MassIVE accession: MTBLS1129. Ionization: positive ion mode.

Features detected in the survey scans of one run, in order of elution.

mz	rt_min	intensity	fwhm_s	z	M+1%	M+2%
404.223	0.35	5.0e3	3	-	-	-
157.108	0.35	4.5e3	2	-	-	-
630.947	0.35	4.3e3	1	-	-	-
346.210	0.35	4.3e3	1	-	-	-
305.004	0.35	4.2e3	2	-	-	-
499.927	0.35	3.3e3	2	-	-	-
170.093	0.35	3.2e3	2	-	-	-
137.071	0.36	2.1e4	2	-	-	-
414.004	0.36	1.8e4	2	-	-	-
773.086	0.36	1.8e4	1	-	-	-
539.027	0.36	1.6e4	1	-	-	-
326.034	0.36	1.3e4	2	-	-	-
430.010	0.36	1.3e4	1	-	-	-
320.978	0.36	1.2e4	2	-	-	-
445.996	0.36	9.7e3	2	-	-	-
250.093	0.36	8.8e3	2	-	-	-
467.972	0.36	8.3e3	2	-	-	-
304.163	0.36	7.7e3	3	-	-	-
523.055	0.36	7.3e3	1	-	-	-
124.999	0.36	6.0e3	1	-	-	-
344.035	0.36	5.8e3	2	-	-	-
420.018	0.36	5.6e3	1	-	-	-
220.081	0.36	5.6e3	2	-	-	-
544.351	0.36	5.4e3	1	-	-	-
391.196	0.36	5.3e3	2	-	-	-
288.986	0.36	5.2e3	1	-	-	-
243.031	0.36	4.9e3	3	-	-	-
300.065	0.36	4.6e3	1	-	-	-
163.974	0.36	4.2e3	2	-	-	-
533.264	0.36	3.5e3	2	1	39	-
84.044	0.36	2.3e4	2	-	-	-
270.067	0.36	2.0e4	2	-	-	-
126.022	0.36	1.9e4	2	-	-	-
102.056	0.36	9.5e3	2	-	-	-
313.055	0.36	5.3e3	2	-	-	-
371.993	0.36	5.1e3	2	-	-	-
204.998	0.36	4.8e3	2	-	-	-
113.071	0.36	4.3e3	2	-	-	-
386.963	0.36	4.3e3	2	-	-	-
908.275	0.36	3.9e3	2	1	38	-
652.083	0.36	3.8e3	2	-	-	-
356.019	0.36	3.7e3	2	-	-	-
402.005	0.36	3.7e3	2	-	-	-
461.966	0.36	3.5e3	2	-	-	-
166.053	0.36	3.2e3	2	-	-	-
310.115	0.37	1.5e4	2	-	-	-
322.039	0.37	1.5e4	2	-	-	-
306.063	0.37	1.1e4	2	-	-	-
334.037	0.37	1.1e4	3	-	-	-
364.049	0.37	7.3e3	1	-	-	-
219.050	0.37	5.9e3	2	-	-	-
324.053	0.37	5.7e3	1	-	-	-
340.023	0.37	5.5e3	2	-	-	-
432.176	0.37	5.4e3	1	-	-	-
506.089	0.37	4.9e3	2	-	-	-
549.059	0.37	4.2e3	2	-	-	-
668.151	0.37	4.0e3	2	-	-	-
604.067	0.37	3.2e3	2	-	-	-
347.201	0.37	3.1e3	1	-	-	-
214.091	0.37	1.6e4	2	-	-	-
446.137	0.37	1.3e4	2	-	-	-
746.219	0.37	8.9e3	2	1	24	12
114.067	0.37	7.8e3	2	-	-	-
479.049	0.37	7.7e3	3	-	-	-
652.236	0.37	7.4e3	1	-	-	-
235.093	0.37	5.4e3	1	-	-	-
254.069	0.37	4.9e3	2	-	-	-
332.100	0.37	4.7e3	2	-	-	-
594.230	0.37	3.9e3	2	-	-	-
501.046	0.37	3.8e3	2	-	-	-
646.202	0.37	3.7e3	2	-	-	-
577.028	0.37	3.1e3	2	-	-	-
171.151	0.38	1.9e4	1	-	-	-
641.105	0.38	1.3e4	2	1	15	-
260.172	0.38	1.1e4	3	-	-	-
543.376	0.38	1.1e4	2	-	-	-
730.242	0.38	7.2e3	2	1	25	-
584.163	0.38	5.6e3	2	-	-	-
663.098	0.38	5.3e3	2	-	-	-
427.095	0.38	5.2e3	2	-	-	-
608.191	0.38	4.5e3	2	-	-	-
295.998	0.38	4.5e3	2	-	-	-
466.137	0.38	3.8e3	2	-	-	-
568.191	0.38	3.7e3	2	-	-	-
138.055	0.38	3.5e3	2	-	-	-
369.251	0.38	1.4e4	2	1	16	-
228.978	0.38	1.1e4	3	-	-	-
317.196	0.38	6.6e3	2	-	-	-
422.111	0.38	5.3e3	2	-	-	-
329.088	0.38	4.7e3	2	-	-	-
803.156	0.38	4.7e3	2	-	-	-
276.160	0.38	4.6e3	2	-	-	-
661.322	0.38	4.4e3	2	1	34	-
415.052	0.38	3.8e3	2	-	-	-
177.007	0.38	3.4e3	8	-	-	-
363.190	0.39	1.1e4	2	-	-	-
347.230	0.39	1.1e4	1	-	-	-
362.016	0.39	9.1e3	4	-	-	-
324.060	0.39	8.6e3	1	-	-	-
546.302	0.39	8.3e3	2	-	-	-
375.222	0.39	8.2e3	3	-	-	-
403.089	0.39	7.3e3	2	-	-	-
345.218	0.39	7.1e3	2	1	28	-
259.094	0.39	6.5e3	2	-	-	-
417.251	0.39	6.2e3	2	-	-	-
333.214	0.39	5.4e3	2	-	-	-
418.263	0.39	5.4e3	2	-	-	-
305.149	0.39	5.3e3	1	-	-	-
487.289	0.39	4.6e3	2	-	-	-
170.074	0.39	4.5e3	2	-	-	-
353.095	0.39	4.4e3	8	2	37	-
343.214	0.39	4.3e3	2	-	-	-
201.089	0.39	4.1e3	2	-	-	-
293.067	0.39	3.8e3	2	-	-	-
474.276	0.39	3.5e3	2	-	-	-
403.236	0.39	3.3e3	2	-	-	-
402.022	0.39	3.1e3	2	-	-	-
542.372	0.40	2.5e4	2	-	-	-
158.028	0.40	2.4e4	12	-	-	-
188.129	0.40	2.3e4	1	-	-	-
238.039	0.40	2.1e4	1	-	-	-
176.038	0.40	2.0e4	2	-	-	-
541.304	0.40	1.9e4	1	-	-	-
263.018	0.40	1.4e4	4	-	-	-
364.065	0.40	1.3e4	1	-	-	-
416.230	0.40	1.3e4	1	-	-	-
360.225	0.40	1.2e4	2	-	-	-
112.050	0.40	1.1e4	2	-	-	-
274.188	0.40	1.1e4	2	-	-	-
327.071	0.40	9.0e3	2	-	-	-
361.215	0.40	8.8e3	2	-	-	-
315.205	0.40	8.4e3	2	-	-	-
152.056	0.40	8.2e3	2	-	-	-
331.211	0.40	8.2e3	2	-	-	-
271.690	0.40	7.9e3	2	-	-	-
385.132	0.40	7.5e3	2	-	-	-
249.110	0.40	7.3e3	2	-	-	-
347.030	0.40	7.0e3	2	-	-	-
388.232	0.40	7.0e3	2	-	-	-
432.250	0.40	6.6e3	1	-	-	-
255.147	0.40	6.4e3	2	-	-	-
363.003	0.40	6.4e3	1	-	-	-
346.042	0.40	5.9e3	3	-	-	-
402.242	0.40	5.9e3	2	-	-	-
268.053	0.40	5.8e3	3	-	-	-
515.150	0.40	5.7e3	2	2	44	-
386.030	0.40	5.7e3	2	-	-	-
303.205	0.40	5.3e3	2	-	-	-
194.049	0.40	5.3e3	3	-	-	-
484.283	0.40	5.1e3	2	1	33	33
596.178	0.40	5.0e3	2	2	43	-
282.119	0.40	4.9e3	3	-	-	-
329.196	0.40	4.8e3	2	-	-	-
125.071	0.40	4.4e3	2	-	-	-
390.237	0.40	4.0e3	2	-	-	-
127.034	0.40	3.9e3	2	-	-	-
88.022	0.40	3.9e3	2	-	-	-
429.254	0.40	3.4e3	2	-	-	-
373.219	0.40	3.4e3	2	-	-	-
473.278	0.40	3.3e3	2	-	-	-
166.086	0.40	1.0e4	2	-	-	-
192.161	0.40	7.9e3	1	-	-	-
172.134	0.40	6.0e3	2	-	-	-
434.124	0.40	4.9e3	2	2	36	-
389.241	0.40	4.4e3	2	-	-	-
134.119	0.41	2.0e4	3	1	7	-
405.211	0.41	1.5e4	2	-	-	-
192.034	0.41	6.3e3	2	-	-	-
193.931	0.42	6.1e3	8	-	-	-
136.932	0.42	1.6e4	9	-	-	-
399.146	0.42	3.8e3	5	-	-	-
218.154	0.42	3.5e3	4	-	-	-
147.114	0.42	3.3e3	8	-	-	-
161.982	0.43	5.2e3	8	1	17	-
229.158	0.43	5.0e3	3	-	-	-
268.056	0.43	4.8e3	3	-	-	-
297.991	0.43	3.3e3	3	-	-	-
204.998	0.43	1.0e4	7	-	-	-
296.067	0.43	4.9e3	4	-	-	-
261.061	0.43	3.4e3	2	-	-	-
265.023	0.44	6.5e3	8	-	-	-
218.986	0.44	8.5e3	4	-	-	-
179.991	0.45	3.1e3	9	-	-	-
195.970	0.45	1.8e4	9	-	-	-
223.965	0.45	3.5e3	8	-	-	-
218.983	0.46	8.3e3	4	-	-	-
232.016	0.47	7.7e3	4	-	-	-
270.955	0.47	6.4e3	7	-	-	-
630.074	0.47	3.5e3	6	-	-	-
172.977	0.48	3.6e3	6	-	-	-
646.045	0.48	1.0e4	5	-	-	-
223.008	0.49	5.3e3	5	-	-	-
123.040	0.49	4.6e3	7	-	-	-
362.996	0.50	5.8e3	2	-	-	-
176.038	0.50	5.4e3	3	-	-	-
347.027	0.51	6.5e3	3	-	-	-
325.047	0.51	3.5e3	2	-	-	-
422.032	0.51	3.3e3	3	-	-	-
255.003	0.51	3.3e3	3	-	-	-
159.969	0.52	8.2e3	7	-	-	-
